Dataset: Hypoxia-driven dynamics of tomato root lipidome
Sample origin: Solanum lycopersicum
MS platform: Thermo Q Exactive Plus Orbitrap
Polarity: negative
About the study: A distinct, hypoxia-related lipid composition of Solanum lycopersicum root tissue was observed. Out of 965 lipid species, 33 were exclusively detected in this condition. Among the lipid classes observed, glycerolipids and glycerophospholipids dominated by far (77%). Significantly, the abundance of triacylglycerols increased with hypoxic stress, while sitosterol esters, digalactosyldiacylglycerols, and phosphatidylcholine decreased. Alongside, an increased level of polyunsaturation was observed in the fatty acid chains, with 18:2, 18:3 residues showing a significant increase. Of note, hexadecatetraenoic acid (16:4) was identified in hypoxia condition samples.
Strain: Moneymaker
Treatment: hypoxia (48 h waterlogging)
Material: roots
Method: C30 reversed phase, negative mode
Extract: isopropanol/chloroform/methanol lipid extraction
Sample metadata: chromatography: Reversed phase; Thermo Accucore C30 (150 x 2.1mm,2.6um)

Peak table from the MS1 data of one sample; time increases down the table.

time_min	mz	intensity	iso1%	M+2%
24.62	100.9245	1.7e5	-	-
24.62	551.1987	1.6e5	33	-
24.62	597.1889	1.6e5	42	-
24.62	926.6855	6.9e4	-	-
24.62	157.8999	5.6e4	-	-
24.65	226.9781	4.6e5	-	-
24.65	156.9800	3.9e5	-	-
24.65	138.0185	3.0e5	-	-
24.65	160.9728	1.9e5	-	-
24.65	112.9805	1.9e5	-	-
24.65	118.9229	1.8e5	-	-
24.65	437.2058	1.3e5	32	-
24.65	371.2239	1.2e5	20	-
24.65	726.6620	8.9e4	-	-
24.65	213.9102	8.2e4	-	-
24.65	407.1688	8.0e4	-	-
24.65	161.8930	6.6e4	-	-
24.65	433.3687	6.0e4	45	-
24.65	134.9205	5.9e4	-	-
24.65	271.0161	5.7e4	-	-
24.65	251.8853	5.2e4	-	-
24.67	113.0229	2.7e5	-	-
24.67	112.9810	2.1e5	-	-
24.67	997.7485	1.2e5	52	-
24.67	845.6515	5.3e4	-	-
24.70	193.9306	6.0e4	-	-
24.76	738.6622	2.3e5	47	14
24.77	127.0386	8.1e4	-	-
24.78	313.0787	9.6e4	21	-
24.79	239.0595	1.2e5	-	-
24.79	165.0399	9.2e4	-	-
24.79	223.0280	5.9e4	-	-
24.80	112.9975	8.2e4	-	-
24.83	828.6490	4.0e5	50	14
24.83	111.0074	5.1e4	-	-
24.86	235.0847	1.9e5	-	-
24.88	942.7170	2.3e5	58	18
24.88	598.1912	9.0e4	-	-
24.88	433.3688	5.5e4	-	-
24.91	551.1988	2.7e5	29	-
24.91	613.5566	1.7e5	47	-
24.91	284.8672	1.0e5	-	-
24.91	299.9191	8.4e4	-	-
24.91	292.8680	5.7e4	-	-
24.91	257.9086	5.6e4	-	-
24.91	157.9000	5.4e4	-	-
24.94	160.8916	1.3e5	-	-
24.96	219.8782	2.8e5	-	-
24.96	190.8876	2.0e5	-	-
24.96	112.9447	2.0e5	-	-
24.96	342.8550	1.8e5	-	-
24.96	218.8775	1.7e5	-	-
24.96	145.9301	1.4e5	-	-
24.96	290.8657	1.4e5	-	-
24.96	213.9103	1.4e5	-	-
24.96	180.9723	1.3e5	-	-
24.96	160.9173	1.2e5	-	-
24.96	407.1688	1.2e5	18	-
24.96	980.7691	1.2e5	49	-
24.96	130.9278	1.1e5	-	-
24.96	159.8929	1.1e5	-	-
24.96	183.8971	1.1e5	-	-
24.96	131.9144	1.1e5	-	-
24.96	287.8662	9.9e4	-	-
24.96	332.8267	9.1e4	-	-
24.96	280.8984	8.8e4	-	-
24.96	106.9171	8.2e4	-	-
24.96	210.9160	7.8e4	-	-
24.96	118.9352	7.6e4	-	-
24.96	340.8597	6.7e4	-	-
24.96	101.9227	6.4e4	-	-
24.96	343.8522	6.0e4	-	-
24.96	154.9728	5.5e4	-	-
24.99	117.9273	4.8e5	10	6
24.99	222.8778	4.5e5	-	-
24.99	145.9225	4.2e5	9	-
24.99	220.8771	3.4e5	-	-
24.99	113.9249	3.1e5	-	-
24.99	138.0185	2.9e5	-	-
24.99	118.9229	2.7e5	-	-
24.99	216.8792	2.7e5	-	-
24.99	597.1888	2.1e5	-	-
24.99	162.8924	2.0e5	-	-
24.99	224.8799	1.9e5	-	-
24.99	117.9177	1.7e5	-	-
24.99	118.9255	1.5e5	-	-
24.99	197.9625	1.4e5	-	-
24.99	271.0161	1.3e5	-	-
24.99	187.8880	1.3e5	-	-
24.99	258.9008	1.3e5	-	-
24.99	188.8870	1.2e5	-	-
24.99	319.8728	1.1e5	-	-
24.99	156.8938	1.1e5	-	-
24.99	288.8649	1.1e5	-	-
24.99	127.0387	1.0e5	-	-
24.99	192.8897	9.4e4	-	-
24.99	186.8873	9.3e4	-	-
24.99	294.9504	9.0e4	-	-
24.99	237.0804	8.7e4	-	-
24.99	251.8853	8.6e4	-	-
24.99	927.7303	8.0e4	58	-
24.99	322.7979	6.9e4	-	-
24.99	168.8354	6.3e4	-	-
24.99	289.8664	6.1e4	-	-
24.99	129.8781	6.0e4	-	-
24.99	163.8393	5.8e4	-	-
24.99	286.8653	5.6e4	-	-
24.99	329.9017	5.3e4	-	-
24.99	397.8889	5.2e4	-	-
24.99	102.9305	5.2e4	-	-
24.99	173.9253	5.0e4	-	-
24.99	333.8562	4.9e4	-	-
25.02	156.9800	3.4e5	-	-
25.02	114.9327	2.1e5	-	-
25.02	100.9245	2.1e5	-	-
25.02	142.9278	2.0e5	-	-
25.02	221.8784	1.7e5	-	-
25.02	184.8890	1.2e5	-	-
25.02	643.1786	1.1e5	57	-
25.02	161.8930	9.5e4	-	-
25.02	170.8323	8.7e4	-	-
25.02	241.8563	8.6e4	-	-
25.02	336.8559	8.6e4	-	-
25.02	112.9975	8.1e4	-	-
25.02	189.8882	8.1e4	-	-
25.02	173.8682	7.8e4	-	-
25.02	164.8945	7.4e4	-	-
25.02	200.8582	6.9e4	-	-
25.02	134.9205	6.9e4	-	-
25.02	176.9124	6.5e4	-	-
25.02	334.8550	6.2e4	-	-
25.02	165.8364	6.0e4	-	-
25.05	145.0495	4.1e5	-	-
25.05	437.2058	1.5e5	-	-
25.05	196.8783	5.3e4	-	-
25.07	112.9460	1.7e5	-	-
25.07	206.8502	9.7e4	-	-
25.07	209.8493	8.6e4	-	-
25.10	134.8934	3.3e5	-	-
25.10	212.8491	1.6e5	-	-
25.10	113.0238	1.5e5	-	-
25.10	210.8484	1.1e5	-	-
25.10	136.8904	9.5e4	-	-
25.10	208.8483	8.4e4	-	-
25.10	214.8511	7.5e4	-	-
25.10	722.6673	5.1e4	-	-
25.15	696.6516	1.2e5	51	-
25.17	113.0230	2.2e5	-	-
25.17	752.6777	1.1e5	52	-
25.19	886.6861	3.2e5	31	7
25.22	127.0387	9.3e4	-	-
25.22	842.6647	5.7e4	66	-
25.23	112.9462	1.2e5	-	-
25.25	859.6671	2.0e5	63	-
25.26	148.9177	1.4e5	-	-
25.29	117.9350	4.7e5	-	-
25.29	665.5882	4.1e5	53	15
25.29	239.0595	2.1e5	-	-
25.29	313.0786	1.7e5	-	-
25.29	165.0399	1.5e5	-	-
25.29	223.0280	1.0e5	-	-
25.29	112.9895	8.9e4	-	-
25.32	197.9625	2.4e5	-	-
25.32	112.9450	1.9e5	-	-
25.32	241.8564	1.1e5	-	-
25.32	287.8662	1.1e5	-	-
25.32	112.9976	9.0e4	-	-
25.32	172.8293	7.6e4	-	-
25.32	154.9727	7.0e4	-	-
25.32	292.8679	5.6e4	-	-
25.35	290.8657	1.6e5	-	-
25.35	341.8573	1.5e5	-	-
25.35	170.8323	1.4e5	-	-
25.35	163.8393	1.2e5	-	-
25.35	294.9503	1.0e5	-	-
25.35	165.8363	1.0e5	-	-
25.35	280.8984	1.0e5	-	-
25.35	168.8353	9.8e4	-	-
25.35	740.6777	9.6e4	51	-
25.35	251.8853	9.4e4	-	-
25.35	246.8523	9.4e4	-	-
25.35	248.8493	9.1e4	-	-
25.35	173.8682	7.4e4	-	-
25.35	190.8586	7.3e4	-	-
25.35	243.8533	6.9e4	-	-
25.35	200.8582	5.5e4	-	-
25.35	257.9085	5.3e4	-	-
25.35	102.9305	5.2e4	-	-
25.37	973.7482	5.8e4	-	-
25.37	334.8550	4.9e4	-	-
25.40	112.9809	1.8e5	-	-
25.43	113.0241	1.5e5	-	-
25.43	112.9976	6.5e4	-	-
25.45	112.9457	1.9e5	-	-
25.48	112.9809	2.0e5	-	-
25.51	117.9350	4.8e5	-	-
25.51	627.5723	2.0e5	48	-
25.51	271.0161	1.8e5	-	-
25.51	101.9323	1.7e5	-	-
25.51	180.9723	1.5e5	-	-
25.51	258.9008	8.2e4	-	-
25.51	158.8921	7.8e4	-	-
25.51	286.8653	6.5e4	-	-
25.51	336.8558	6.4e4	-	-
25.51	332.8265	6.4e4	-	-
25.51	175.8652	5.3e4	-	-
25.53	551.1987	3.2e5	29	-
25.53	118.9228	2.5e5	-	-
25.53	112.9799	2.3e5	-	-
25.53	133.9224	2.3e5	-	-
25.53	597.1887	2.2e5	41	-
25.53	189.9204	2.2e5	-	-
25.53	112.9447	2.1e5	-	-
25.53	319.8727	1.1e5	-	-
25.53	288.8649	1.1e5	-	-
25.53	284.8671	9.4e4	-	-
25.53	210.9160	8.6e4	-	-
25.53	160.9782	7.2e4	-	-
25.53	343.8522	6.9e4	-	-
25.53	129.8780	6.4e4	-	-
25.53	329.9017	5.8e4	-	-
25.53	322.7978	5.6e4	-	-
25.56	113.0231	3.0e5	-	-
25.56	112.9874	1.8e5	-	-
25.56	437.2057	1.7e5	-	-
25.56	643.1787	8.6e4	59	-
25.56	583.1360	5.9e4	32	-
25.59	145.0495	4.1e5	-	-
25.59	885.6825	3.2e5	64	-
25.59	112.9883	2.3e5	-	-
25.59	111.0074	6.2e4	-	-
25.62	873.6828	8.7e4	53	-
25.67	239.0594	3.7e5	-	-
25.67	313.0787	2.7e5	-	-
25.67	165.0399	2.3e5	-	-
25.67	136.8904	1.8e5	-	-
25.67	223.0280	1.2e5	-	-
25.67	135.8936	5.8e4	-	-
25.75	196.8538	7.3e4	-	-
25.78	868.6801	1.0e5	52	-
25.78	722.4716	6.0e4	89	-
25.81	113.0230	2.6e5	-	-
25.81	643.1787	8.7e4	-	-
25.86	899.6989	1.5e5	64	17
25.89	197.9625	4.1e5	-	-
25.89	170.8323	1.9e5	-	-
25.89	163.8393	1.8e5	-	-
25.89	165.8364	1.6e5	-	-
25.89	154.9726	1.6e5	-	-
25.89	241.8563	1.6e5	-	-
25.89	195.0244	1.4e5	-	-
25.89	552.2022	1.3e5	-	-
25.89	168.8353	1.2e5	-	-
25.89	319.8727	1.1e5	-	-
25.89	280.8983	1.1e5	-	-
25.89	190.8587	9.4e4	-	-
25.89	243.8535	9.0e4	-	-
25.89	172.8291	8.9e4	-	-
25.89	246.8523	8.3e4	-	-
25.89	129.8781	7.4e4	-	-
25.89	112.9975	6.9e4	-	-
25.89	175.8653	6.8e4	-	-
25.89	264.9344	5.6e4	-	-
25.89	167.8334	5.6e4	-	-
25.89	320.0599	5.4e4	-	-
25.91	180.9723	2.5e5	-	-
25.91	193.9307	5.4e4	-	-
25.94	887.6983	4.5e5	54	16
25.94	856.6804	1.1e5	-	-
26.00	239.0595	2.5e5	-	-
26.00	313.0788	1.9e5	-	-
26.00	112.9455	1.9e5	-	-
26.00	165.0399	1.6e5	-	-
26.00	223.0281	9.3e4	-	-
26.02	667.6035	2.1e5	52	-
26.02	112.9802	2.0e5	-	-
26.05	271.0161	2.5e5	-	-
26.05	597.1888	2.0e5	43	-
26.05	294.9504	1.1e5	-	-
26.05	251.8853	8.3e4	-	-
26.05	397.8891	5.0e4	-	-
26.13	193.8542	5.8e4	-	-
26.13	212.8451	5.6e4	-	-
26.13	179.8594	5.6e4	-	-
26.16	214.8459	1.5e5	-	-
26.16	211.8502	1.5e5	-	-
26.16	180.8586	1.2e5	-	-
26.16	178.8581	8.6e4	-	-
26.16	177.8592	7.8e4	-	-
26.16	135.8936	6.0e4	-	-
26.16	216.8481	6.0e4	-	-
26.16	194.8532	5.8e4	-	-
26.16	195.8102	5.4e4	-	-
26.19	212.8491	4.0e5	-	-
26.19	209.8493	2.7e5	-	-
26.19	210.8484	2.4e5	-	-
26.19	206.8502	2.3e5	-	-
26.19	208.8482	1.9e5	-	-
26.19	214.8510	1.7e5	-	-
26.19	136.8904	1.4e5	-	-
26.19	176.8582	6.2e4	-	-
26.19	724.6824	5.7e4	-	-
26.21	882.6960	1.7e5	-	-
26.21	174.8601	8.0e4	-	-
26.24	723.4796	1.0e5	79	-
26.24	180.8832	5.1e4	-	-
26.27	655.6038	2.4e5	57	-
26.29	913.7142	4.4e5	67	21
26.29	239.0595	1.8e5	-	-
26.29	313.0787	1.2e5	-	-
26.29	165.0399	1.1e5	-	-
26.29	112.9976	7.4e4	-	-
26.29	157.8999	6.3e4	-	-
26.35	887.6981	1.1e5	72	-
26.37	138.0185	3.2e5	-	-
26.40	112.9453	2.0e5	-	-
26.40	112.9803	1.9e5	-	-
26.40	111.0073	5.4e4	-	-
26.40	583.1363	5.0e4	-	-
26.48	154.9726	4.2e5	-	-
26.48	145.0495	4.0e5	-	-
26.48	195.0244	3.1e5	-	-
26.48	261.9142	2.4e5	-	-
26.48	241.8563	2.1e5	-	-
26.48	159.8928	1.8e5	-	-
26.48	264.9345	1.8e5	-	-
26.48	183.8971	1.6e5	-	-
26.48	243.8534	1.6e5	-	-
26.48	173.8682	1.4e5	-	-
26.48	251.8853	1.1e5	-	-
26.48	129.8780	9.5e4	-	-
26.48	144.0267	8.6e4	-	-
26.48	175.8653	8.4e4	-	-
26.48	397.8890	7.9e4	-	-
26.48	329.9017	7.5e4	-	-
26.48	127.0363	7.1e4	-	-
26.48	131.8751	6.9e4	-	-
26.48	129.9745	6.1e4	-	-
26.48	253.8822	5.8e4	-	-
26.48	185.8942	5.6e4	-	-
26.48	139.9069	5.6e4	-	-
26.51	163.8393	2.9e5	-	-
26.51	165.8364	2.8e5	-	-
26.51	223.0280	1.5e5	-	-
26.51	192.8897	1.3e5	-	-
26.51	293.0492	1.1e5	-	-
26.51	167.8332	1.0e5	-	-
26.51	174.8280	6.5e4	-	-
26.54	239.0596	3.8e5	-	-
26.54	313.0787	2.4e5	-	-
26.54	165.0399	1.8e5	-	-
26.54	189.8882	1.4e5	-	-
26.54	186.8873	1.3e5	-	-
26.54	158.8922	9.1e4	-	-
26.56	260.9163	1.2e5	-	-
26.59	913.7142	2.8e5	56	-
26.62	197.8073	6.9e4	-	-
26.65	192.8559	6.4e4	-	-
26.65	111.0073	5.3e4	-	-
26.65	211.8457	5.0e4	-	-
26.67	597.1887	2.1e5	-	-
26.75	190.8876	3.3e5	-	-
26.75	221.8784	3.2e5	-	-
26.75	134.8934	3.0e5	-	-
26.75	239.0595	2.4e5	-	-
26.75	188.8870	2.3e5	-	-
26.75	313.0787	1.9e5	-	-
26.75	165.0399	1.4e5	-	-
26.75	190.8586	1.1e5	-	-
26.75	180.8585	8.5e4	-	-
26.75	223.0280	8.5e4	-	-
26.78	927.7299	2.3e5	67	-
26.78	407.1688	1.8e5	24	-
26.81	669.6193	2.4e5	53	-
26.81	643.1788	5.7e4	-	-
26.86	915.7298	2.4e5	66	23
26.86	190.9277	5.5e4	-	-
26.89	113.0239	1.9e5	-	-
26.89	112.9908	5.3e4	-	-
26.92	247.1186	5.3e4	-	-
26.94	227.9815	9.5e4	-	-
26.94	164.8881	7.8e4	-	-
26.97	927.7299	1.5e5	-	-
27.02	165.8364	2.6e5	-	-
27.02	248.9738	5.8e4	-	-
27.05	154.9726	4.7e5	-	-
27.05	195.0244	3.5e5	-	-
27.05	170.8323	3.4e5	-	-
27.05	187.8880	2.4e5	-	-
27.05	168.8353	2.2e5	-	-
27.05	184.8890	2.0e5	-	-
27.05	264.9345	1.9e5	-	-
27.05	172.8293	1.8e5	-	-
27.05	320.0600	1.2e5	-	-
27.05	293.0493	1.2e5	-	-
27.05	112.9975	7.5e4	-	-
27.05	174.8281	7.0e4	-	-
27.05	175.8653	6.5e4	-	-
27.11	239.0595	3.8e5	-	-
27.11	313.0787	2.5e5	-	-
